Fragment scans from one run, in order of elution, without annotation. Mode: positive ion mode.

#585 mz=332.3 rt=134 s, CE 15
Ion m/z;abundance
73.6;50
79.8;44
83.9;47
91.1;256
96.3;42
106.8;44
119.5;46
126.7;59
138.1;43
152.8;42
156.9;71
165.0;76
193.3;68
215.3;49
240.3;479
241.3;112
261.1;47
280.8;47
287.6;48
289.8;122
322.1;61
332.3;999

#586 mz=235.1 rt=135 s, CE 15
Ion m/z;abundance
63.0;646
79.4;692
102.1;384
113.9;307
118.1;343
151.9;327
152.4;423
153.1;557
179.1;269
197.0;346
222.1;999
235.1;307

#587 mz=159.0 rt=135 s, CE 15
Ion m/z;abundance
64.7;580
85.0;999
97.0;483
101.9;451
102.1;644
104.7;483
115.0;709
117.0;512
120.9;483
132.0;639
138.4;451
141.0;612

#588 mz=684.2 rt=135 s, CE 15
Ion m/z;abundance
73.0;93
147.1;153
207.0;243
208.0;133
221.1;620
267.0;144
268.0;93
281.0;287
325.0;191
327.0;90
328.0;75
329.0;78
341.0;999
342.0;443
343.0;111
355.1;590
356.1;88
357.1;85
429.1;589
430.1;234
431.1;175
684.2;126

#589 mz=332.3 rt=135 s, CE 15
Ion m/z;abundance
91.1;264
92.1;27
123.0;35
138.9;114
181.0;46
203.0;28
213.5;33
223.0;59
228.2;23
240.3;577
241.3;193
251.0;25
261.1;32
261.1;65
262.1;44
314.8;27
317.1;29
332.3;999

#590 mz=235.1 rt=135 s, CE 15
Ion m/z;abundance
121.1;557
160.0;403
160.9;269
163.1;519
166.1;999
190.1;461
194.1;403
207.0;596

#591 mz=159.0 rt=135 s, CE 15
Ion m/z;abundance
79.0;758
99.0;999
131.0;586

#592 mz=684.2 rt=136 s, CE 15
Ion m/z;abundance
73.0;109
147.1;82
147.1;149
191.0;97
207.0;369
221.1;262
222.1;263
267.0;252
281.0;306
282.0;93
283.0;96
341.0;999
342.0;245
343.0;204
355.1;363
355.1;168
356.1;150
429.1;434
430.1;155
430.1;124
431.1;124
684.2;336

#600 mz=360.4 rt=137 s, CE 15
Ion m/z;abundance
50.2;120
50.8;86
56.1;186
56.2;73
91.1;135
126.3;79
147.7;86
160.6;73
165.1;84
174.2;90
180.7;69
193.7;79
252.2;71
264.0;174
268.3;502
279.3;76
285.2;79
299.8;71
336.0;80
343.9;90
346.0;72
360.4;999

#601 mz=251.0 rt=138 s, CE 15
Ion m/z;abundance
72.0;178
85.9;190
103.0;309
117.9;177
141.1;274
154.1;285
159.2;369
160.6;999
169.3;166
174.1;369
193.0;380
195.1;333
202.1;178
206.9;202
226.7;262
235.1;309

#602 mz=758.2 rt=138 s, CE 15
Ion m/z;abundance
73.0;114
147.1;149
207.0;145
221.1;353
221.1;72
265.0;98
267.0;71
281.0;999
282.0;400
283.0;135
299.1;64
325.0;81
327.0;77
329.0;103
341.0;387
342.0;106
343.0;82
355.1;113
415.0;98
429.1;162
503.1;145
758.2;312

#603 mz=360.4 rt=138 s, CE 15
Ion m/z;abundance
64.1;67
80.0;59
91.1;109
92.1;40
97.1;41
128.3;153
131.3;67
138.9;79
195.1;42
234.0;40
258.1;62
268.3;408
268.3;148
269.3;87
269.6;47
277.2;82
279.1;72
294.8;99
320.1;49
360.2;47
360.3;42
360.4;999

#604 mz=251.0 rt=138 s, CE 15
Ion m/z;abundance
137.1;999

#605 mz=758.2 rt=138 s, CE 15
Ion m/z;abundance
147.1;271
207.0;100
221.1;272
267.0;131
281.0;999
282.0;184
283.0;214
284.0;83
327.0;139
328.0;106
341.0;230
341.0;252
342.0;127
355.1;209
356.1;117
415.0;131
429.1;140
429.1;98
431.1;98
460.9;131
503.1;115
758.2;327

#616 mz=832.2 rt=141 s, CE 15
Ion m/z;abundance
147.1;141
155.7;182
206.8;94
221.1;307
267.0;407
281.0;720
282.0;131
307.0;88
327.0;110
329.0;125
341.0;155
341.0;177
355.1;999
356.1;175
357.1;107
357.1;103
401.0;96
412.3;97
415.0;170
671.8;90
797.7;97
802.0;92

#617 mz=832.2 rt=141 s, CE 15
Ion m/z;abundance
147.1;83
147.1;195
207.0;164
221.1;465
223.1;98
267.0;288
281.0;573
282.0;79
283.0;186
327.0;128
341.0;169
342.0;121
355.1;999
356.1;182
356.1;121
401.0;221
412.4;83
415.0;96
429.1;97
475.7;113
477.0;85
832.2;399

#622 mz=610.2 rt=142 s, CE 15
Ion m/z;abundance
99.9;214
107.8;163
143.0;147
146.4;133
148.1;182
161.6;131
221.1;402
226.1;133
267.0;675
271.8;143
281.0;643
283.0;143
325.3;135
355.1;999
356.1;462
357.1;167
358.3;139
385.9;130
401.0;386
497.3;147
555.0;218
610.2;171

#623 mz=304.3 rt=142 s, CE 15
Ion m/z;abundance
91.1;999
108.8;124
115.6;298
117.0;229
134.4;146
139.0;229
159.0;166
177.1;111
197.1;278
212.2;153
213.2;236
221.0;111
224.9;728
228.1;180
232.1;139
234.4;541
238.1;132
251.0;111
267.7;166
299.1;160
301.1;257
304.3;999

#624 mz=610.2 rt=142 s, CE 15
Ion m/z;abundance
73.0;200
207.0;72
221.1;121
221.1;85
222.1;76
267.0;340
268.0;222
269.0;88
281.0;308
283.0;156
299.4;76
355.1;999
356.1;271
357.1;75
357.2;77
399.0;76
401.0;124
402.0;188
403.0;79
408.9;83
558.7;68
610.2;109

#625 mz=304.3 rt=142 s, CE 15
Ion m/z;abundance
58.1;142
72.1;119
91.1;164
92.1;209
125.0;112
212.2;104
212.2;142
212.4;127
213.2;201
275.1;283
288.2;119
290.2;112
304.3;999

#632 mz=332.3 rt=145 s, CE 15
Ion m/z;abundance
86.0;36
91.1;418
92.1;47
97.8;38
100.8;42
100.9;35
101.7;64
144.6;38
162.0;42
170.5;35
177.8;49
221.0;33
226.0;35
235.0;33
240.3;449
241.3;94
241.3;68
248.3;43
271.1;63
274.9;33
299.5;83
332.3;999

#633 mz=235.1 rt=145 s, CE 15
Ion m/z;abundance
103.6;642
107.1;463
136.1;352
138.9;606
149.1;410
152.1;357
182.0;464
185.1;393
193.0;250
195.4;999
220.9;410
235.1;642

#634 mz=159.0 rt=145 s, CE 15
Ion m/z;abundance
87.0;389
98.0;527
113.0;527
117.0;527
117.4;459
132.1;999
153.0;544
159.0;527

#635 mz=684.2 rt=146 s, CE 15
Ion m/z;abundance
73.0;215
147.1;243
167.5;94
207.0;261
221.1;513
255.7;96
267.0;360
269.0;73
281.0;187
325.0;152
341.0;999
342.0;342
343.0;99
355.1;323
357.1;79
390.9;102
429.1;375
429.1;249
430.1;316
431.1;262
684.2;134
684.2;200

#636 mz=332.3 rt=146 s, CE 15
Ion m/z;abundance
91.1;228
137.0;20
138.9;45
148.0;18
157.0;30
157.0;20
159.0;16
240.3;398
241.3;60
241.3;133
247.5;20
249.0;24
261.1;23
261.5;18
308.9;20
332.3;999

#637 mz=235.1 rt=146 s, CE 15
Ion m/z;abundance
135.8;809
138.9;999
152.1;808
179.0;761
235.1;999

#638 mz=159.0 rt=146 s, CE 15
Ion m/z;abundance
102.0;999
131.0;894

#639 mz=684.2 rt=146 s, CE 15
Ion m/z;abundance
73.0;207
74.0;82
147.1;266
207.0;137
207.0;244
208.0;92
208.0;105
221.1;463
223.1;167
267.0;309
281.0;112
341.0;999
342.0;423
343.0;247
344.0;82
355.1;421
357.1;188
401.0;218
429.1;689
430.1;319
431.1;218
684.2;336

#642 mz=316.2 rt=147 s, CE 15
Ion m/z;abundance
52.1;630
57.0;559
65.8;749
88.1;530
91.2;779
97.1;509
106.7;539
112.6;470
116.0;689
116.3;619
121.5;609
122.8;480
130.3;649
145.9;519
146.5;999
174.0;559
179.4;829
242.7;789
250.8;609
286.3;799
304.5;509
316.2;962

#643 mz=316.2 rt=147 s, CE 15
Ion m/z;abundance
59.1;265
71.2;202
82.1;150
82.2;225
85.0;999
86.0;129
86.5;159
144.1;129
145.1;386
148.9;749
155.6;166
158.3;182
170.3;174
187.8;144
202.1;136
221.2;257
229.7;197
247.6;212
274.1;197
295.1;507
316.2;212
316.2;387

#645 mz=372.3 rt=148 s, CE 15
Ion m/z;abundance
50.3;181
53.1;227
81.2;172
85.0;389
98.2;169
106.9;165
113.9;165
129.9;156
168.2;245
171.2;199
191.8;169
195.1;334
197.0;156
204.0;227
216.1;218
250.1;175
265.8;153
283.6;408
287.4;156
327.6;156
334.0;999
372.3;882

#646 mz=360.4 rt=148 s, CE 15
Ion m/z;abundance
71.1;53
91.1;109
100.4;97
137.1;59
143.4;59
148.6;74
155.6;67
165.1;80
170.5;46
173.3;44
176.6;57
231.6;48
249.0;84
251.0;82
268.3;463
269.3;93
310.7;44
314.5;88
319.1;55
329.2;55
341.6;97
360.4;999

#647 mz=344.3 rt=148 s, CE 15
Ion m/z;abundance
77.5;196
85.0;999
86.0;191
88.1;185
105.1;145
137.1;168
144.1;348
150.1;156
165.1;324
183.0;185
215.1;197
219.9;238
240.2;730
240.6;261
241.2;209
254.6;475
258.2;255
285.2;267
299.7;232
306.9;197
344.3;567
344.3;436

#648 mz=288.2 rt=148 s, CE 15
Ion m/z;abundance
84.1;91
85.0;999
130.3;81
144.1;293
145.1;197
152.1;96
165.5;76
166.1;131
191.0;343
196.9;121
231.1;76
231.1;272
237.7;146
249.0;111
274.2;101
288.2;291
288.2;199

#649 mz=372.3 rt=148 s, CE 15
Ion m/z;abundance
84.1;176
85.0;271
85.0;48
89.5;43
95.1;51
130.0;56
130.1;107
144.1;72
205.1;59
218.1;61
229.2;45
244.1;112
250.1;77
272.1;96
286.1;219
295.0;99
302.3;86
313.2;51
341.0;48
341.6;195
361.1;53
372.3;999

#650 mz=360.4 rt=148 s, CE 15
Ion m/z;abundance
57.9;232
87.1;121
91.1;544
130.1;126
149.1;117
173.2;126
206.9;117
238.1;165
249.9;282
263.1;126
268.3;398
268.3;270
269.3;112
269.3;142
279.1;155
291.7;214
302.9;131
327.2;112
334.2;189
349.7;160
360.3;647
360.4;999

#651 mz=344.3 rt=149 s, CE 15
Ion m/z;abundance
67.1;82
71.1;78
77.2;74
85.0;541
97.1;185
103.1;128
138.1;107
138.9;58
152.4;66
222.1;74
226.2;66
227.2;128
240.2;999
241.2;74
253.8;132
272.3;277
288.2;83
314.2;83
328.2;252
344.3;595

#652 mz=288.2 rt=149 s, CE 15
Ion m/z;abundance
85.0;999
117.1;333
127.1;178
130.1;238
144.1;262
150.1;221
190.1;261
199.0;285
233.1;214
260.3;178
274.2;226
280.2;380
288.2;619

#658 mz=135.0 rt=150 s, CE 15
Ion m/z;abundance
57.2;529
58.0;455
62.6;479
63.3;426
64.6;999
64.9;309
66.6;632
70.1;749
70.4;454
71.9;617
75.5;955
79.0;338
79.4;529
80.1;543
84.3;426
94.1;309
98.7;452
109.5;661
117.8;793
120.9;500
132.6;543
135.0;441

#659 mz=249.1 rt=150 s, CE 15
Ion m/z;abundance
59.1;369
77.6;304
97.1;608
118.0;340
122.1;558
144.1;999
158.6;803
161.0;434
161.0;456
163.9;521
177.1;326
220.5;934
230.1;391

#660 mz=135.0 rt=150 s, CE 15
Ion m/z;abundance
79.0;999
84.2;823

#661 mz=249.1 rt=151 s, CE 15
Ion m/z;abundance
100.1;804
120.1;711
166.0;818
174.0;863
215.2;999
219.1;767
231.8;863

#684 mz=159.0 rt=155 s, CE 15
Ion m/z;abundance
60.0;561
70.8;290
72.7;382
79.0;270
85.0;324
88.6;270
92.2;347
106.0;326
106.2;382
110.2;370
111.9;314
115.0;482
118.4;303
124.0;370
127.0;505
130.7;999
135.1;505
136.4;292
137.7;471
141.5;281
156.0;696
159.0;348

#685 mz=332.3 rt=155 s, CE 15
Ion m/z;abundance
91.1;436
125.0;60
137.0;63
137.1;101
138.9;300
149.0;60
157.0;163
167.4;115
177.0;63
179.0;143
191.0;120
201.0;96
221.0;63
235.1;58
240.3;837
241.3;89
261.1;151
281.9;71
316.7;65
332.3;307
332.3;999
332.7;60

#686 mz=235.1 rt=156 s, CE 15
Ion m/z;abundance
54.2;333
138.9;360
139.0;431
177.0;832
195.0;476
226.5;999

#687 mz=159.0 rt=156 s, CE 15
Ion m/z;abundance
79.0;253
85.4;200
101.0;293
103.0;213
104.0;253
105.0;212
113.0;413
117.0;213
131.0;999
139.8;693
141.2;400
145.0;264

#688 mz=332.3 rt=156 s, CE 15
Ion m/z;abundance
58.1;30
65.0;41
91.1;99
107.0;33
123.0;90
137.0;29
138.9;61
138.9;346
139.9;35
157.0;45
159.0;41
166.9;45
191.0;32
201.0;43
219.5;80
240.3;673
241.3;152
275.2;84
288.2;80
310.1;76
317.1;44
332.3;999

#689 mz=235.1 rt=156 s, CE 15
Ion m/z;abundance
104.9;326
130.2;999
138.9;652
140.9;803
149.0;565
179.0;429
231.1;500

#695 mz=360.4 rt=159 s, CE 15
Ion m/z;abundance
50.4;159
51.4;227
72.9;154
100.7;167
104.0;184
129.0;180
132.8;141
145.9;137
147.0;133
179.7;296
188.3;146
190.3;146
221.4;377
226.9;129
230.0;304
230.7;137
245.3;171
268.3;928
268.3;369
283.9;369
338.3;184
360.4;999

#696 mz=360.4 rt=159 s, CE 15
Ion m/z;abundance
51.0;212
87.1;108
87.5;100
91.1;95
116.5;107
120.1;229
121.0;95
165.9;177
167.0;173
170.0;454
175.0;212
212.7;190
218.0;112
230.2;121
268.3;321
268.3;309
276.7;186
282.1;95
317.7;169
328.0;190
360.4;999
360.4;360

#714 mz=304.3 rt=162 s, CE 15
Ion m/z;abundance
62.6;664
63.1;250
71.5;234
72.7;223
75.1;223
79.2;229
99.5;305
105.9;964
108.2;441
117.2;250
124.1;272
132.3;332
136.8;278
166.6;223
212.2;261
233.5;441
243.3;234
276.4;343
279.4;376
288.5;250
289.0;240
304.3;999

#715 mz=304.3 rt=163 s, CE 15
Ion m/z;abundance
91.1;501
92.1;114
95.6;88
96.4;156
98.1;172
138.9;406
212.2;964
235.1;83
242.1;218
246.7;73
253.7;166
254.3;140
268.5;177
279.9;104
286.1;234
299.5;125
304.3;999
304.3;309

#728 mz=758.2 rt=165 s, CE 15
Ion m/z;abundance
73.0;153
113.4;121
147.1;211
156.6;135
207.0;141
221.1;353
241.7;108
265.0;123
281.0;999
282.0;133
327.0;105
327.7;114
341.0;460
343.0;122
355.1;140
384.4;125
390.5;108
415.0;211
429.1;240
454.8;132
503.1;204
758.2;129

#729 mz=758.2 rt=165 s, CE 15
Ion m/z;abundance
207.0;84
221.1;281
281.0;999
282.0;305
283.0;130
284.0;98
293.8;85
327.0;137
328.0;88
338.7;92
341.0;158
342.0;179
348.2;85
355.1;93
373.6;108
415.0;151
515.9;113
667.2;81
700.0;93
756.0;88
757.8;96
758.2;135

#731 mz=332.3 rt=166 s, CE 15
Ion m/z;abundance
74.9;36
91.1;247
92.1;44
98.0;28
125.2;29
138.9;53
154.7;75
162.6;42
211.9;34
220.9;32
223.4;36
227.7;46
236.3;29
240.3;691
241.3;68
261.1;34
261.2;47
280.9;34
287.9;32
307.0;35
332.3;999

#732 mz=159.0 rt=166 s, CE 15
Ion m/z;abundance
59.1;257
63.0;865
103.0;352
106.5;189
117.0;541
118.0;212
120.9;310
121.0;243
122.0;281
122.7;744
131.0;841
131.0;999
147.9;474
159.0;392

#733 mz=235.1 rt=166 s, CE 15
Ion m/z;abundance
102.1;392
152.0;447
157.0;320
186.1;999

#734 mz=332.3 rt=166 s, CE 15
Ion m/z;abundance
58.1;25
91.1;310
92.1;18
124.7;19
130.0;17
137.0;25
161.0;28
166.7;31
183.0;43
191.0;24
193.0;19
203.0;17
240.3;419
241.3;159
332.3;999

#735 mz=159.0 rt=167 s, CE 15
Ion m/z;abundance
61.0;642
114.0;999
129.0;535

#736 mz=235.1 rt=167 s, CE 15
Ion m/z;abundance
59.1;464
140.1;392
145.9;642
151.1;392
157.0;999
157.0;250
166.9;460
171.7;392
201.0;250

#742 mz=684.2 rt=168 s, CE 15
Ion m/z;abundance
73.0;197
87.9;198
113.4;226
207.0;370
207.0;247
219.2;153
221.1;411
268.0;153
315.8;207
341.0;999
342.0;341
342.0;153
343.0;303
355.1;205
356.1;240
403.0;373
420.0;164
429.1;870
431.1;149
447.9;162
653.3;151
684.2;399

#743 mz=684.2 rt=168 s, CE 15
Ion m/z;abundance
73.0;192
82.0;131
147.1;391
207.0;387
221.1;119
267.0;118
268.0;113
281.0;114
282.0;147
341.0;999
342.0;401
343.0;192
355.1;231
401.0;111
429.1;685
430.1;104
430.1;233
431.1;117
431.1;253
433.1;133
624.1;172
684.2;404

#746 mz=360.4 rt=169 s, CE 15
Ion m/z;abundance
50.9;156
70.6;156
83.1;170
101.6;271
120.7;160
124.8;191
127.0;174
165.5;229
194.6;180
214.9;226
220.4;274
221.0;177
268.3;742
272.3;635
276.7;226
279.9;246
313.7;163
328.2;257
331.5;163
346.3;274
348.9;177
360.4;999

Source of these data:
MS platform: Waters SYNAPT G2-S
